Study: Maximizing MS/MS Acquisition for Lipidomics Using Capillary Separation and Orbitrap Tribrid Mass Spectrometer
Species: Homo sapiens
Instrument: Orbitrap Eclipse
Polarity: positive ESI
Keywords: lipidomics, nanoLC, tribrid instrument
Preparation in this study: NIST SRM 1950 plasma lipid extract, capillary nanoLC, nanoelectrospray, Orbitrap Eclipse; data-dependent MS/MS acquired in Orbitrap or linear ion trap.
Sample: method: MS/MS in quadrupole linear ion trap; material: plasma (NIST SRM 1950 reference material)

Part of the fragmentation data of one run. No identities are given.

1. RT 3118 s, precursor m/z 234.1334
idx	mz	Relative intensity
1	217.1550	100
2	173.1660	95
3	154.9980	56
4	111.0390	51
5	55.0010	14
6	129.1450	9
7	206.1540	9
8	71.0000	8
9	42.9221	8
10	59.0030	7
11	198.9291	6
12	101.0321	6
13	88.9940	6
14	177.9720	6

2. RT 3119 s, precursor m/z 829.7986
idx	mz	Relative intensity
1	570.6271	100
2	523.6140	24
3	184.0501	23
4	82.9841	5
5	225.1061	4
6	646.4670	4

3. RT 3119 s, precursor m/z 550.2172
idx	mz	Relative intensity
1	384.7730	100
2	426.8450	56
3	468.8810	36
4	356.7080	24
5	510.9460	14
6	239.1130	7
7	241.0860	5
8	221.0240	5
9	240.0341	4

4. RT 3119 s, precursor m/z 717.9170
idx	mz	Relative intensity
1	566.9920	100
2	522.8430	79
3	524.9641	68
4	184.0280	55
5	538.7570	55
6	513.8890	52
7	496.7831	49
8	387.9020	48
9	385.8141	47
10	658.8970	47
11	470.8080	43
12	402.7451	42
13	512.8360	42
14	495.9820	39

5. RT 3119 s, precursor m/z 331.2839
idx	mz	Relative intensity
1	98.9960	100
2	56.9160	23
3	108.1320	20
4	91.0600	14
5	83.0471	14
6	271.2110	14
7	313.2100	13
8	92.0431	12
9	95.0830	12
10	71.0370	11
11	88.0700	10
12	177.0411	9
13	161.0000	8
14	121.1040	8

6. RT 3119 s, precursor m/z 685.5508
idx	mz	Relative intensity
1	570.5670	100
2	358.9240	19
3	571.0961	8
4	430.1991	8
5	109.0301	7
6	355.0630	7
7	356.0970	6
8	535.5150	6
9	426.1451	5
10	359.7820	5
11	68.8991	4
12	67.0431	4
13	639.6141	4
14	340.7060	4

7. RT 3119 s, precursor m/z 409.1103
idx	mz	Relative intensity
1	102.0870	100
2	368.0311	67
3	271.7661	57
4	271.0011	51
5	229.9930	46
6	143.0630	33
7	304.8090	33
8	392.3061	29
9	354.1411	29
10	333.0380	28
11	295.3440	25
12	357.4160	25
13	245.1560	24
14	58.9090	22

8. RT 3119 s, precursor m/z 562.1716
idx	mz	Relative intensity
1	102.1340	100
2	477.6870	98
3	413.3501	61
4	500.9840	60
5	287.1330	59
6	390.6901	53
7	499.1410	48
8	379.7460	47
9	84.0991	47
10	301.1990	43
11	392.2140	42
12	457.2720	39
13	156.1400	33
14	420.8450	32

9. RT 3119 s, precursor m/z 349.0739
idx	mz	Relative intensity
1	102.1341	100
2	146.9660	23
3	88.0441	23
4	56.8890	8
5	149.0920	8
6	189.0290	6

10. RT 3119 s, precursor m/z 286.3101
idx	mz	Relative intensity
1	56.9911	100
2	85.0930	25
3	99.0851	25
4	69.0150	23
5	241.0690	22
6	121.0670	21
7	124.9270	20
8	244.0920	17
9	243.7650	16
10	126.9561	14
11	54.9191	14
12	70.9620	14
13	88.0981	13
14	111.0450	13

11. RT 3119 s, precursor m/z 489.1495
idx	mz	Relative intensity
1	104.9620	100
2	123.0430	82
3	411.0300	62
4	433.2310	23
5	400.9020	22
6	411.4791	22
7	73.9920	22
8	102.1110	21
9	119.0880	21
10	364.2000	20
11	418.8780	18
12	195.0231	17
13	330.1930	16
14	471.1660	15

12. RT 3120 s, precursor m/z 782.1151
idx	mz	Relative intensity
1	184.0480	100
2	88.0920	23
3	552.9011	13
4	584.9360	11
5	510.8011	7

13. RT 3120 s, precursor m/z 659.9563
idx	mz	Relative intensity
1	536.0570	100
2	617.8201	71
3	494.0180	66
4	508.8181	63
5	451.9590	53
6	409.8540	37
7	466.7690	33
8	480.9680	19
9	465.8311	18
10	424.4920	17
11	424.8480	15
12	466.3600	13
13	617.4000	12
14	522.7300	10

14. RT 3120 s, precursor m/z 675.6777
idx	mz	Relative intensity
1	369.3191	100
2	552.0120	85
3	510.0180	69
4	467.8070	68
5	383.7790	54
6	524.9370	43
7	184.0810	41
8	425.6660	34
9	426.0950	29
10	482.8350	26
11	355.7790	22
12	440.9090	18
13	398.9560	17
14	439.8230	12

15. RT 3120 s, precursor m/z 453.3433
idx	mz	Relative intensity
1	435.3200	100
2	209.1701	28
3	336.1320	20
4	210.0060	15
5	100.0050	15
6	395.4661	12
7	88.0781	10
8	97.0471	9
9	435.8020	9
10	83.0430	9
11	326.4061	8
12	81.0070	7
13	369.3121	7
14	122.9100	6

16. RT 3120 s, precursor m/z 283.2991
idx	mz	Relative intensity
1	142.0040	100
2	88.1230	39
3	54.8960	11

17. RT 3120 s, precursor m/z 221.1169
idx	mz	Relative intensity
1	91.0530	100
2	72.9230	91
3	92.0161	67
4	74.0311	52
5	86.9631	12
6	179.9020	7
7	162.0371	7
8	175.9670	6
9	75.0140	5
10	94.9891	5
11	161.1710	4
12	165.9720	4
13	56.9011	4

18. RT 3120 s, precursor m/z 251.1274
idx	mz	Relative intensity
1	58.9870	100
2	149.0420	31
3	99.0461	21
4	56.9120	11
5	120.0410	9
6	233.1080	9
7	105.0890	4

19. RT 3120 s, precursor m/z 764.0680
idx	mz	Relative intensity
1	102.0940	100
2	88.1100	23
3	103.1230	13
4	377.8260	10
5	663.1690	7
6	622.0010	6
7	470.3700	6
8	143.1410	5
9	511.0060	5
10	412.3380	5
11	723.4180	5
12	88.9420	4
13	581.7571	4
14	746.8410	4

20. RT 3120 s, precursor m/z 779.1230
idx	mz	Relative intensity
1	513.8580	100
2	88.0630	95
3	102.1100	91
4	581.9490	74
5	471.7740	58
6	549.8781	51
7	550.1870	49
8	516.8091	49
9	609.2120	49
10	594.8890	43
11	718.9980	39
12	567.1080	37
13	608.8350	36
14	545.7191	31

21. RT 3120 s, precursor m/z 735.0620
idx	mz	Relative intensity
1	551.1180	100
2	508.8210	89
3	184.1711	70
4	466.8331	52
5	550.7010	48
6	425.0771	45
7	635.3190	38
8	73.9860	34
9	88.0070	33
10	398.8040	29
11	617.7010	27
12	480.9910	23
13	440.0061	23
14	475.4201	22

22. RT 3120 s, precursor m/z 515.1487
idx	mz	Relative intensity
1	89.1210	100
2	356.9760	93
3	421.1720	52
4	384.8510	40
5	426.7140	39
6	120.9790	38
7	102.1180	36
8	402.9801	29
9	225.0580	23
10	430.9491	20
11	384.4280	19
12	430.4490	18
13	399.0320	16
14	370.7371	16

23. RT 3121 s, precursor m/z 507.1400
idx	mz	Relative intensity
1	123.0100	100
2	381.8400	43
3	124.0171	28
4	353.4380	22
5	353.8500	15
6	479.7770	11
7	465.9590	9
8	490.4360	9
9	409.3811	9
10	395.6960	9
11	412.0540	8
12	103.9720	8
13	381.4400	7
14	285.2510	7

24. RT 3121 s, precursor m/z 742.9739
idx	mz	Relative intensity
1	619.9930	100
2	510.6590	63
3	453.6960	60
4	537.9070	52
5	495.8231	46
6	454.0551	44
7	468.7761	44
8	511.0070	36
9	538.2230	35
10	525.1360	35
11	183.8271	28
12	509.9391	27
13	524.7941	25
14	482.7350	25

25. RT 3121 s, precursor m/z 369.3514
idx	mz	Relative intensity
1	129.0081	100
2	110.9550	79
3	285.0570	61
4	101.0760	49
5	147.0990	46
6	91.0630	33
7	72.9370	33
8	357.7290	28
9	71.0680	25
10	355.0940	19
11	57.0081	15
12	300.9970	11
13	149.0421	10
14	269.0570	10

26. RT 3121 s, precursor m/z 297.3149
idx	mz	Relative intensity
1	227.1010	100
2	56.9660	29
3	225.0650	29
4	54.9851	22
5	73.0221	22
6	69.0540	22
7	226.1451	21
8	90.9720	20
9	81.0670	17
10	228.9440	13
11	97.0691	12
12	281.0930	11
13	70.9880	11
14	85.0350	11

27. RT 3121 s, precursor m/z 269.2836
idx	mz	Relative intensity
1	99.0120	100
2	55.0040	32
3	56.9301	15
4	69.0451	9
5	71.0411	6
6	213.1580	6
7	83.0651	5
8	80.9230	5
9	95.0580	4

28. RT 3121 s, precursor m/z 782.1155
idx	mz	Relative intensity
1	184.1100	100
2	88.1080	14
3	554.9850	10
4	86.0411	5

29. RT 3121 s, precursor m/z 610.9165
idx	mz	Relative intensity
1	356.0650	100
2	354.9860	54
3	511.2981	13
4	299.2070	13
5	239.1460	12
6	384.8101	11
7	300.0750	11
8	286.1140	10
9	468.8980	9
10	284.8571	8
11	221.0160	7
12	356.7431	7
13	426.8020	7
14	91.0250	7

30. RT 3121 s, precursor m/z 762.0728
idx	mz	Relative intensity
1	102.1281	100
2	184.0780	41
3	202.0000	20
4	300.9830	12
5	111.0911	10
6	506.3021	9
7	361.1610	9
8	186.0211	9
9	222.9860	8
10	85.9880	7
11	419.0401	7
12	239.1420	7
13	536.6680	7
14	507.2921	6

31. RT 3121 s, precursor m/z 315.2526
idx	mz	Relative intensity
1	56.9820	100
2	102.1260	72
3	54.9720	65
4	90.9731	63
5	260.0670	60
6	81.0631	50
7	97.0110	50
8	204.1811	50
9	215.9680	43
10	71.0350	42
11	257.0811	40
12	139.1530	35
13	109.0210	33
14	203.2360	33

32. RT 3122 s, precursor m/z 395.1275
idx	mz	Relative intensity
1	224.9380	100
2	120.9890	96
3	197.1111	87
4	301.1450	72
5	56.9230	44
6	102.0840	41
7	97.0331	39
8	359.1370	30
9	376.9051	27
10	69.0670	25
11	335.2460	21
12	356.7041	19
13	133.0740	17
14	83.0540	17

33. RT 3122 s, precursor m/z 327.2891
idx	mz	Relative intensity
1	99.0281	100
2	233.0490	32
3	153.1170	19
4	174.9650	14
5	229.1941	11
6	243.0721	8
7	251.1540	7
8	250.8050	6
9	56.8951	6
10	66.9980	6
11	228.2300	6
12	95.0791	6
13	102.1201	5
14	68.9450	5

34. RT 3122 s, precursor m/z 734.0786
idx	mz	Relative intensity
1	102.0900	100
2	184.0321	46
3	550.1450	31
4	483.8270	24
5	511.1121	21
6	88.0961	20
7	426.8201	17
8	468.8070	12
9	480.0171	12
10	384.6750	10
11	585.4360	10
12	485.9921	10
13	523.7760	9
14	525.7860	9

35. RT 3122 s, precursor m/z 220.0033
idx	mz	Relative intensity
1	94.9980	100
2	96.0140	94
3	177.8240	52
4	141.9570	39
5	178.1880	33
6	105.0230	26
7	140.8940	24
8	106.0810	21
9	205.0590	19
10	158.8781	17
11	201.9651	17
12	160.0930	15
13	76.9330	14
14	135.9870	13

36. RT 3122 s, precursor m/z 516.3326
idx	mz	Relative intensity
1	102.1340	100
2	88.1130	54
3	89.1171	17
4	119.0780	13
5	355.1801	13
6	126.9630	6
7	90.0350	4
8	74.0321	4

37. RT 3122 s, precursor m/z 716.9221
idx	mz	Relative intensity
1	427.7940	100
2	469.8990	94
3	385.7980	85
4	511.8570	81
5	522.8290	75
6	580.0310	68
7	484.8620	59
8	494.8340	58
9	400.7660	55
10	483.9341	53
11	426.7320	48
12	515.7501	44
13	442.7080	43
14	399.7650	42

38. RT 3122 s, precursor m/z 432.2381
idx	mz	Relative intensity
1	119.1530	100
2	135.0190	25
3	361.9620	19
4	88.0920	11
5	98.8861	10
6	345.7720	7
7	88.8870	7
8	360.9211	6
9	397.1171	6
10	413.8590	5
11	414.1690	5
12	385.2930	5
13	144.8121	5
14	74.0280	5

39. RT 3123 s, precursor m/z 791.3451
idx	mz	Relative intensity
1	184.0410	100
2	315.2350	32
3	314.2870	18
4	651.6301	16
5	264.3181	15
6	775.2180	12
7	121.1441	11
8	524.1481	6
9	610.4380	6
10	521.5480	5
11	775.5720	5
12	608.5340	5
13	314.7160	5
14	315.6760	4

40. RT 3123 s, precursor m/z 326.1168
idx	mz	Relative intensity
1	242.0231	100
2	58.9680	36
3	326.1180	18
4	121.0760	9
5	56.9911	8
6	117.0430	6
7	88.1160	5
8	147.0491	5
9	284.0870	5
10	71.0581	4
11	89.0451	4
12	93.0131	4
13	183.0841	4

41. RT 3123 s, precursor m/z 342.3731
idx	mz	Relative intensity
1	56.9951	100
2	91.0030	72
3	71.0360	58
4	99.0351	57
5	85.0771	51
6	99.9860	43
7	325.8990	29
8	83.0971	28
9	88.0521	27
10	102.0630	23
11	324.1410	20
12	68.8891	19
13	107.0291	17
14	55.0600	16

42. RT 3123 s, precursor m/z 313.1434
idx	mz	Relative intensity
1	139.1440	100
2	203.0370	96
3	91.1151	75
4	149.1060	69
5	54.9761	56
6	92.0930	48
7	81.0490	43
8	121.0710	41
9	226.0901	36
10	56.9000	34
11	150.9980	28
12	93.0530	26
13	149.9500	25
14	225.1371	21

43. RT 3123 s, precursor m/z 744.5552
idx	mz	Relative intensity
1	184.0490	100
2	603.5660	35
3	621.9111	12
4	540.1271	10
5	497.8880	9
6	539.7090	7
7	413.8981	6
8	512.7930	5
9	497.4930	5
10	94.9271	5
11	579.8260	4

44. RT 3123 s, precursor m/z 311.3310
idx	mz	Relative intensity
1	239.0880	100
2	221.0901	85
3	225.0140	47
4	72.9390	24
5	90.9921	22
6	57.0450	9
7	226.9960	7

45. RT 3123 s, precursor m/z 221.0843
idx	mz	Relative intensity
1	148.9550	100
2	72.9611	21
3	91.0591	20
4	75.0351	10
5	93.0290	9
6	176.9980	8
7	209.1001	5
8	92.1160	5

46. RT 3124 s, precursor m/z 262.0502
idx	mz	Relative intensity
1	177.8160	100
2	99.0370	84
3	178.1470	48
4	160.0121	47
5	148.9411	32
6	217.8741	32
7	158.8540	30
8	172.0041	26
9	141.0971	23
10	56.9891	21
11	174.1761	20
12	111.0571	15
13	84.9030	14
14	71.0571	13

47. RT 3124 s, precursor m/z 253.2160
idx	mz	Relative intensity
1	197.0960	100
2	141.0310	70
3	98.9771	65
4	57.0210	50
5	228.9010	47
6	179.1130	46
7	95.1320	33
8	97.0390	25
9	109.0580	25
10	235.2281	24
11	58.9500	21
12	69.0121	19
13	54.9201	16
14	137.0681	15

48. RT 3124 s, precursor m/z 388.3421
idx	mz	Relative intensity
1	129.0430	100
2	110.9901	63
3	147.0800	51
4	355.1290	26
5	71.0150	16
6	101.0591	15
7	102.0321	12
8	56.9440	11
9	228.0690	10
10	72.9660	9
11	284.9720	8
12	225.0100	7
13	224.1540	7
14	91.0420	7

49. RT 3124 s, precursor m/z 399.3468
idx	mz	Relative intensity
1	88.1110	100
2	372.7161	38
3	277.0570	30
4	267.1960	19
5	249.1231	19
6	199.0580	18
7	71.0111	17
8	111.0031	16
9	57.0241	16
10	356.9320	16
11	102.1321	15
12	295.1900	12
13	129.0540	11
14	85.1150	9

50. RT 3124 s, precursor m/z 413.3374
idx	mz	Relative intensity
1	102.1190	100
2	85.0800	18
3	129.0950	17
4	70.9671	16
5	357.6780	13
6	358.0471	11
7	213.2051	10
8	147.0320	9
9	87.9881	9
10	57.0170	7
11	148.8910	7
12	86.9910	7
13	277.2901	7
14	395.1840	6

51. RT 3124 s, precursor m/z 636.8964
idx	mz	Relative intensity
1	533.6610	100
2	514.7491	93
3	541.8510	87
4	501.7341	85
5	403.6871	79
6	622.0781	75
7	604.5530	60
8	359.6561	50
9	375.8590	47
10	488.2361	46
11	459.7071	44
12	445.7020	43
13	473.3900	42
14	499.6871	39

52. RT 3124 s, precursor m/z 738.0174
idx	mz	Relative intensity
1	102.0851	100
2	553.8910	38
3	88.0080	20
4	526.9930	15
5	74.0010	10
6	473.7590	8
7	586.2500	8
8	103.0230	7
9	483.9000	7
10	552.8680	7
11	511.7851	6
12	470.1690	6
13	511.2361	6
14	428.0520	6

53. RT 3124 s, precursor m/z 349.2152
idx	mz	Relative intensity
1	102.0591	100
2	147.0400	27
3	228.9610	14
4	56.9330	6
5	149.1141	6

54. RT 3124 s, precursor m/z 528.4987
idx	mz	Relative intensity
1	102.1360	100
2	103.1430	23
3	184.0361	13
4	104.0800	9

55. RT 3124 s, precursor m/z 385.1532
idx	mz	Relative intensity
1	227.0010	100
2	225.0520	65
3	241.0721	48
4	301.1680	44
5	226.0530	28
6	358.6880	28
7	223.1010	26
8	149.0230	24
9	90.9750	23
10	239.2430	22
11	299.0590	20
12	221.0700	19
13	72.9180	17
14	296.9500	16

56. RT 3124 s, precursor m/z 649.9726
idx	mz	Relative intensity
1	550.0010	100
2	466.0290	51
3	522.8680	47
4	507.7450	47
5	381.8420	25
6	508.2881	25
7	441.9201	20
8	400.1440	19
9	424.0771	17
10	582.1240	17
11	456.5511	16
12	581.8071	15
13	439.0171	13
14	438.0641	13

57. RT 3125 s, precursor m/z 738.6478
idx	mz	Relative intensity
1	184.0851	100
2	185.0060	21
3	102.0481	10
4	86.0591	5

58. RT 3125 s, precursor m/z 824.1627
idx	mz	Relative intensity
1	552.8771	100
2	88.0240	53
3	585.0280	37
4	526.0210	36
5	426.7111	23
6	510.9991	22
7	551.9370	21
8	184.1191	21
9	553.3350	16
10	558.0910	13
11	468.9630	12
12	102.0591	12
13	569.8140	12
14	456.0720	12

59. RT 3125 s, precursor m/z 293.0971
idx	mz	Relative intensity
1	101.0621	100
2	123.0011	76
3	148.9580	23
4	58.9690	13
5	196.9101	12
6	251.0430	6
7	109.0531	6
8	165.0231	6
9	81.0111	5
10	150.9241	5
11	70.9810	5
12	191.0260	4

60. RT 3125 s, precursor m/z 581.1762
idx	mz	Relative intensity
1	381.7380	100
2	423.7431	63
3	412.1411	53
4	465.9440	52
5	507.8990	45
6	196.9521	44
7	353.8910	24
8	550.0281	23
9	88.0861	13
10	396.7610	13
11	380.7901	12
12	369.3611	11
13	122.8821	11
14	198.0190	11

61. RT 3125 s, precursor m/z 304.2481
idx	mz	Relative intensity
1	111.0510	100
2	68.9971	41
3	113.1050	13
4	98.9901	9
5	72.9670	6
6	215.0050	6
7	54.9560	6
8	199.1960	5
9	286.1221	5

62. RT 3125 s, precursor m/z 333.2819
idx	mz	Relative intensity
1	196.9980	100
2	149.0121	71
3	133.0610	40
4	97.1231	39
5	315.0941	30
6	95.0911	29
7	99.0930	28
8	80.9031	22
9	108.9671	21
10	68.9530	19
11	101.9831	18
12	71.0261	18
13	76.8780	17
14	189.1180	16

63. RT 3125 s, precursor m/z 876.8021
idx	mz	Relative intensity
1	605.5790	100
2	579.5660	92
3	184.0710	79
4	577.5881	65
5	578.5370	42
6	604.6260	21
7	95.1301	11
8	579.0430	11
9	81.0530	10
10	265.2601	9
11	633.7801	8
12	576.5450	8
13	88.0971	7
14	97.1031	7

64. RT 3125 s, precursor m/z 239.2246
idx	mz	Relative intensity
1	221.0641	100
2	102.0480	72
3	91.0370	42
4	72.9790	35
5	105.0041	32
6	56.9790	28
7	89.0581	25
8	95.0630	19
9	123.0350	13
10	111.0481	9
11	148.9430	9
12	109.1180	9
13	210.9400	9
14	97.0000	8

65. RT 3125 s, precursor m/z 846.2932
idx	mz	Relative intensity
1	298.9060	100
2	221.0330	95
3	225.0531	79
4	238.9721	52
5	575.6010	43
6	846.2950	35
7	295.0650	31
8	625.8560	26
9	184.0880	21
10	285.0351	20
11	364.4130	18
12	624.0730	18
13	620.2801	17
14	149.1550	16

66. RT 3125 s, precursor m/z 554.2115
idx	mz	Relative intensity
1	385.7350	100
2	427.8090	66
3	469.9930	41
4	384.8240	22
5	512.0420	19
6	357.8770	18
7	426.7340	17
8	453.3060	14
9	102.0540	12
10	223.0901	10
11	468.8730	10
12	239.2121	7
13	357.1070	7
14	354.8961	6

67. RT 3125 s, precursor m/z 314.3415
idx	mz	Relative intensity
1	91.0820	100
2	225.1080	87
3	54.9631	71
4	92.0571	52
5	149.0150	46
6	150.0341	35
7	81.0330	35
8	99.0630	9
9	56.9851	7

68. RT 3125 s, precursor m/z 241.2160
idx	mz	Relative intensity
1	56.9450	100
2	69.0600	79
3	223.0250	55
4	185.1160	48
5	83.0380	46
6	54.9380	37
7	97.0660	33
8	135.1131	32
9	104.9190	31
10	81.0511	29
11	157.0530	28
12	95.0831	27
13	70.9970	24
14	108.9711	24

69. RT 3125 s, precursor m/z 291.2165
idx	mz	Relative intensity
1	121.0220	100
2	56.9421	35
3	196.9900	34
4	58.9700	13
5	245.1710	12
6	105.0171	11
7	109.0321	10
8	85.0671	9
9	175.0971	9
10	80.9900	8
11	187.2310	8
12	137.0850	7
13	273.2110	7
14	231.2121	7

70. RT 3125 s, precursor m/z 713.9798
idx	mz	Relative intensity
1	509.0070	100
2	466.8781	81
3	382.7671	74
4	540.9300	63
5	604.0311	55
6	576.8320	45
7	589.9170	41
8	424.9580	35
9	513.8690	34
10	398.7971	33
11	512.6790	32
12	439.8440	26
13	354.6730	24
14	513.0471	22

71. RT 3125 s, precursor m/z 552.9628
idx	mz	Relative intensity
1	383.7700	100
2	425.7660	68
3	467.8030	41
4	240.9711	24
5	509.9730	22
6	221.0710	19
7	355.9030	19
8	223.0770	16
9	371.1020	15
10	238.9090	15
11	224.9651	14
12	226.9980	13
13	301.0610	12
14	239.9790	10

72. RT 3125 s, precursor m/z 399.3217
idx	mz	Relative intensity
1	199.1120	100
2	56.9030	70
3	101.1240	53
4	111.0510	43
5	85.0020	38
6	70.9830	37
7	88.0850	36
8	129.0720	35
9	83.0940	31
10	299.0781	27
11	371.7761	26
12	213.0620	23
13	357.7550	22
14	142.9510	12

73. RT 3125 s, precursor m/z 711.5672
idx	mz	Relative intensity
1	570.7280	100
2	570.4110	89
3	507.1620	22
4	422.8730	13
5	657.9120	12
6	271.2881	11
7	693.6241	9
8	571.0870	9
9	541.4460	9
10	652.2020	9
11	490.5200	8
12	225.0680	8
13	207.1430	8
14	574.8590	7

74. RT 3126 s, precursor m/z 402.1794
idx	mz	Relative intensity
1	99.0520	100
2	296.0750	94
3	225.9880	93
4	225.0181	75
5	240.0580	63
6	239.0880	50
7	221.0800	47
8	299.9470	36
9	99.9771	34
10	314.0930	33
11	222.0511	29
12	148.9391	28
13	171.1080	26
14	295.1290	23

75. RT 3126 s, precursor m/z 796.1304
idx	mz	Relative intensity
1	102.1180	100
2	554.9930	14
3	513.0301	9
4	183.8980	7
5	428.9110	5
6	586.8710	5
7	470.7770	5
8	559.7681	5

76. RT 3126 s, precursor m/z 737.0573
idx	mz	Relative intensity
1	552.9360	100
2	102.1051	93
3	510.9021	40
4	468.8590	35
5	426.7260	30
6	525.8920	29
7	384.6841	23
8	585.0610	20
9	483.8021	13
10	384.9940	13
11	399.7990	13
12	88.0580	11
13	441.9271	9
14	620.0460	9

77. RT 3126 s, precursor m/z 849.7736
idx	mz	Relative intensity
1	576.5370	100
2	550.5081	48
3	184.0440	42
4	578.6461	41
5	575.6041	35
6	95.0440	31
7	577.4590	23
8	549.5810	19
9	552.6431	18
10	552.0480	17
11	551.6290	17
12	578.2300	14
13	550.8370	13
14	781.7630	12

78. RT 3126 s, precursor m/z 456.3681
idx	mz	Relative intensity
1	74.0520	100
2	88.0900	86
3	59.0201	47
4	358.8021	38
5	103.0280	35
6	89.1101	35
7	386.7120	35
8	356.8870	32
9	150.0670	31
10	232.2461	29
11	372.8540	29
12	145.0040	29
13	87.1100	28
14	277.1281	23

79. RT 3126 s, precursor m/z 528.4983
idx	mz	Relative intensity
1	103.1361	100
2	369.4360	75
3	184.1821	48
4	88.0380	41
5	104.1160	24
6	314.1130	13
7	512.4550	12
8	427.3551	10
9	85.0761	10
10	123.1040	10
11	498.4560	10
12	87.0980	9
13	384.3111	9
14	371.2471	9

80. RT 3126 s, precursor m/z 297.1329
idx	mz	Relative intensity
1	226.9790	100
2	225.0320	30
3	72.9631	25
4	91.0301	21
5	56.9930	18
6	80.9770	15
7	226.0370	12
8	69.0191	11
9	283.0160	11
10	281.0880	9
11	97.0430	8
12	229.0811	8
13	93.0780	7
14	83.0280	7

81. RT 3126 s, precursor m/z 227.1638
idx	mz	Relative intensity
1	54.9561	100
2	83.0471	44
3	72.9771	19

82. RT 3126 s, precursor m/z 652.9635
idx	mz	Relative intensity
1	556.0110	100
2	513.9360	36
3	471.8081	26
4	428.6730	26
5	473.5351	20
6	528.6880	20
7	485.1331	19
8	514.5310	19
9	638.2250	17
10	588.1520	16
11	386.7700	15
12	443.0620	14
13	539.5300	14
14	429.0170	13

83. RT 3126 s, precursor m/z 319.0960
idx	mz	Relative intensity
1	98.9690	100
2	121.0060	80
3	149.0440	39
4	224.8801	39
5	225.2541	18
6	197.0340	16
7	123.1150	16
8	95.0470	15
9	301.2960	13
10	259.0301	13
11	75.0511	11
12	109.0470	10
13	165.0741	10
14	243.2950	10

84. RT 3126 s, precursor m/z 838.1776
idx	mz	Relative intensity
1	554.8790	100
2	586.9481	62
3	632.3280	44
4	512.8460	42
5	552.8170	39
6	566.5920	39
7	485.6920	37
8	720.2271	37
9	527.7980	36
10	631.5080	32
11	537.6880	31
12	674.4930	29
13	664.1080	29
14	695.9350	27

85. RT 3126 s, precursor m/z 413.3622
idx	mz	Relative intensity
1	102.1060	100
2	357.9740	30
3	110.9180	22
4	129.0211	19
5	100.9930	16
6	355.6860	15
7	70.9791	12
8	56.9401	12
9	87.0550	8
10	170.9190	8
11	385.2831	7
12	267.2501	7
13	97.0480	6
14	115.0630	6

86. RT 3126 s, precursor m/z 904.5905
idx	mz	Relative intensity
1	605.5910	100
2	603.5881	58
3	604.5430	25
4	627.5081	22
5	341.1140	18
6	184.2020	15
7	94.9721	12
8	165.1040	11
9	81.0570	11
10	109.0820	10
11	604.1700	9
12	340.1600	9
13	664.8710	8
14	306.0780	6

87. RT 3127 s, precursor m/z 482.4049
idx	mz	Relative intensity
1	133.0170	100
2	89.0110	88
3	142.0761	79
4	283.1730	78
5	56.9870	56
6	102.1080	42
7	98.9400	24
8	333.2861	23
9	354.7591	20
10	429.4080	19
11	356.9750	17
12	282.7770	16
13	278.1410	16
14	116.9660	16

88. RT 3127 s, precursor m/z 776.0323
idx	mz	Relative intensity
1	510.9901	100
2	542.9550	65
3	426.7650	58
4	715.9940	50
5	384.8180	47
6	468.7460	44
7	483.8760	44
8	578.8851	39
9	469.1230	29
10	605.9010	28
11	514.9791	21
12	356.8550	21
13	514.6700	19
14	591.8990	17

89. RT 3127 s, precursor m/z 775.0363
idx	mz	Relative intensity
1	315.2910	100
2	509.9181	72
3	605.0390	57
4	425.7560	51
5	714.9661	51
6	314.2350	42
7	482.7710	39
8	383.7080	33
9	578.0540	31
10	541.9130	28
11	513.8441	26
12	525.8890	23
13	467.6710	22
14	468.0000	22

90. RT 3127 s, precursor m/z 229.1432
idx	mz	Relative intensity
1	100.0660	100
2	69.0240	23
3	114.0590	15
4	115.0450	13
5	54.9450	11
6	151.0690	10
7	88.0500	10
8	105.0650	8
9	56.9820	7
10	108.1370	6
11	83.1030	6
12	95.0390	6
13	97.0190	6
14	71.0530	4

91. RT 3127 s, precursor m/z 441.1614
idx	mz	Relative intensity
1	99.0041	100
2	352.1200	30
3	356.7660	11
4	102.1160	9
5	370.7890	9
6	381.2101	7
7	357.1041	7
8	88.1101	5
9	398.7420	5
